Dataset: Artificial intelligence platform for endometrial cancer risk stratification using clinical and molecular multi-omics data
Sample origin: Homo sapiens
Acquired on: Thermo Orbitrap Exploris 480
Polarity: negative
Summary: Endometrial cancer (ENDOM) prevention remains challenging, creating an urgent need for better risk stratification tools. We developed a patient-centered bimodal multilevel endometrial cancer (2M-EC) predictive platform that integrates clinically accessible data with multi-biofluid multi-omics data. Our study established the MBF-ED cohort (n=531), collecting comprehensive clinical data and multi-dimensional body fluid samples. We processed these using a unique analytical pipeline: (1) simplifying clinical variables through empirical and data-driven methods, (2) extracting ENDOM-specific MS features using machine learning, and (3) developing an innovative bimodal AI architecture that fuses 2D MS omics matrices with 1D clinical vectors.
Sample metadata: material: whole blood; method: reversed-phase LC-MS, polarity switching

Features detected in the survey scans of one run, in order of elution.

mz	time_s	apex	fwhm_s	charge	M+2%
317.023	208	6.6e5	11	-	-
655.226	208	4.7e6	4	1	12
407.172	208	4.6e6	4	1	-
208.061	208	4.4e6	7	1	-
142.066	208	3.9e6	5	1	-
649.209	208	3.9e6	4	1	-
204.080	208	3.8e6	5	-	-
159.093	208	3.6e6	5	1	-
633.231	208	3.1e6	3	1	19
505.140	208	3.0e6	5	1	-
451.136	208	3.0e6	6	1	-
96.970	208	2.7e6	15	-	-
116.928	208	2.3e6	9	-	-
581.199	208	2.2e6	5	1	-
445.128	208	2.0e6	5	1	-
875.281	208	1.7e6	3	1	-
575.182	208	1.5e6	4	1	-
369.005	208	1.4e6	36	1	-
881.297	208	1.4e6	4	1	-
487.113	208	1.4e6	5	1	26
431.114	208	1.2e6	7	1	-
194.046	208	1.0e6	9	-	-
859.303	208	9.4e5	3	1	-
559.204	208	9.2e5	4	1	-
130.066	208	8.1e5	4	-	-
434.133	208	7.8e5	4	-	-
129.050	208	7.1e5	3	-	-
365.135	208	6.8e5	10	-	-
521.112	208	6.8e5	5	-	-
157.077	208	6.7e5	4	-	-
731.212	208	6.4e5	5	-	-
807.270	208	6.1e5	4	-	-
801.253	208	6.1e5	3	-	-
489.163	209	2.0e6	6	1	20
377.044	209	9.2e5	13	-	-
129.049	209	8.8e5	6	-	-
467.111	209	6.3e5	5	-	-
255.045	210	7.7e5	6	-	-
328.045	210	6.6e5	3	-	-
211.084	210	6.5e5	4	-	-
407.122	210	6.2e5	5	-	-
415.136	210	6.1e5	7	-	-
129.058	210	1.8e6	6	-	-
73.029	212	1.2e6	13	-	-
321.143	212	1.1e6	7	1	-
142.087	212	7.9e5	9	-	-
310.115	212	7.6e5	3	-	-
241.069	213	2.2e6	18	1	-
382.100	213	1.8e6	4	1	-
96.960	214	1.7e6	7	-	-
181.051	214	7.2e6	5	1	-
129.049	216	8.0e5	6	-	-
156.103	216	7.2e5	5	-	-
145.051	216	8.6e5	4	-	-
222.077	216	6.7e5	7	-	-
195.114	216	6.1e5	4	-	-
259.130	217	1.5e6	9	1	-
218.997	217	1.1e6	7	1	-
116.072	218	1.1e6	32	-	-
230.067	218	6.4e5	8	-	-
96.970	219	2.4e6	8	-	-
101.061	219	2.4e6	7	1	-
331.060	220	4.7e6	3	1	5
214.033	220	4.3e6	19	-	-
187.014	220	2.3e6	15	-	-
73.029	220	1.6e6	15	-	-
103.040	220	1.3e6	5	-	-
189.011	220	7.8e5	18	-	-
287.045	220	5.4e6	17	1	-
271.067	220	1.9e6	19	1	12
486.304	220	1.7e6	3	1	-
85.066	220	1.1e6	10	-	-
461.123	220	9.9e5	4	-	-
755.384	220	9.1e5	5	1	-
341.109	220	8.3e5	5	1	-
496.039	220	6.7e5	11	1	-
303.017	220	6.7e5	11	-	-
357.087	221	1.5e6	5	1	-
78.959	221	1.4e6	5	-	-
369.048	221	1.1e6	17	-	-
195.052	221	9.9e5	4	-	-
109.029	222	1.1e6	6	-	-
166.051	222	7.0e5	5	-	-
96.970	224	2.4e6	4	-	-
78.959	225	1.5e6	3	-	-
293.114	225	1.3e6	7	1	-
103.040	225	1.1e6	5	-	-
243.171	225	3.5e6	4	1	-
99.009	225	1.8e6	3	-	-
96.960	225	1.7e6	5	-	-
295.957	226	4.5e6	3	-	-
297.954	226	2.0e6	3	-	-
91.030	226	6.4e5	3	-	-
142.066	227	4.2e6	4	-	-
186.056	227	4.1e6	4	1	-
385.076	227	9.4e5	4	1	-
166.051	228	6.8e5	4	-	-
99.009	229	4.7e6	6	1	-
265.033	229	2.0e6	5	1	-
341.019	229	1.2e6	5	1	-
411.127	229	7.0e5	3	-	-
295.043	229	1.6e6	7	1	-
240.988	229	9.8e5	7	1	36
330.096	229	6.4e5	8	-	-
103.040	230	1.2e6	3	-	-
96.960	231	1.7e6	11	-	-
73.029	231	1.1e6	5	-	-
188.093	231	7.4e5	5	-	-
360.136	232	9.3e5	3	1	-
316.147	232	8.7e5	3	1	-
138.056	233	2.3e6	5	1	-
103.040	233	1.2e6	3	-	-
243.171	234	2.8e6	4	1	-
260.054	234	2.7e6	7	1	-
134.061	234	2.3e6	7	1	-
96.970	234	2.3e6	31	-	-
261.124	234	1.8e6	4	1	-
263.028	234	1.2e6	7	-	-
217.017	234	1.1e6	8	-	-
336.040	234	8.9e5	6	1	-
212.002	234	7.9e5	4	-	-
236.009	234	7.6e5	7	-	-
87.045	235	8.1e5	3	-	-
242.013	235	7.4e5	7	-	-
73.029	235	9.8e5	25	-	-
116.972	236	6.4e5	28	-	-
192.958	237	1.1e6	84	-	-
374.992	237	8.6e5	64	1	-
116.928	237	3.0e6	26	-	-
103.040	237	1.2e6	5	-	-
650.791	237	1.1e6	4	2	-
115.921	237	7.4e5	17	-	-
99.009	237	6.5e5	5	-	-
146.966	238	1.3e6	9	-	-
166.051	238	9.0e5	3	-	-
174.002	238	7.4e5	9	-	-
188.035	238	6.5e5	7	-	-
100.934	239	8.9e5	20	-	-
190.051	239	1.0e6	5	-	-
218.997	240	5.4e6	3	1	-
79.957	240	7.6e5	4	-	-
232.975	241	4.4e6	103	1	-
236.992	241	1.7e6	94	-	-
78.959	241	1.4e6	13	-	-
345.106	241	3.7e6	6	1	-
145.062	241	3.1e6	6	1	-
343.984	241	9.4e5	8	-	-
321.062	241	7.4e5	7	-	-
427.110	241	6.7e5	5	-	-
257.969	242	3.7e6	5	1	-
79.957	242	3.6e6	3	-	-
173.991	242	2.8e6	4	-	-
96.960	242	1.6e6	12	-	-
254.994	242	1.1e6	4	-	-
297.055	242	1.1e6	6	1	-
459.084	242	9.6e5	3	-	-
330.980	242	9.3e5	4	-	-
421.093	242	7.9e5	6	1	-
354.063	242	7.3e5	4	-	-
283.029	243	1.0e6	83	1	19
379.010	243	7.9e5	4	-	-
178.055	243	1.2e6	5	-	-
466.081	243	6.4e5	3	-	-
316.071	243	6.3e5	7	-	-
233.043	245	7.5e5	6	-	-
281.101	246	1.5e6	7	1	-
461.964	246	1.4e6	95	-	-
151.040	246	1.1e6	5	1	-
211.059	246	9.7e5	10	1	-
156.067	246	8.8e5	7	-	-
308.111	246	7.8e5	7	1	-
335.122	247	1.9e6	7	1	-
214.033	247	1.6e6	11	1	-
107.050	247	9.7e5	6	-	-
325.036	247	7.8e5	11	1	-
543.968	247	6.6e5	97	-	-
268.942	247	6.1e5	79	-	-
583.273	248	8.1e5	6	-	-
227.997	248	6.5e5	4	-	-
103.040	249	1.1e6	13	-	-
277.156	249	1.1e6	5	1	-
93.034	250	6.5e6	7	-	-
352.047	250	1.1e6	11	-	-
255.089	250	1.1e6	4	-	-
299.006	251	2.4e6	83	-	-
213.074	251	1.5e6	8	1	-
381.009	251	1.1e6	80	-	-
172.999	251	1.0e6	7	-	-
332.125	251	6.3e5	5	-	-
203.002	251	2.7e6	4	-	-
79.957	251	1.4e6	8	-	-
463.012	251	6.5e5	74	-	-
241.119	252	3.9e6	5	1	3
240.085	252	1.6e6	7	1	-
129.059	253	6.6e5	5	-	-
641.317	253	2.6e6	5	2	-
78.959	253	1.2e6	3	-	-
363.120	253	1.1e6	3	1	-
159.066	253	8.7e5	7	-	-
316.071	253	6.0e5	6	1	-
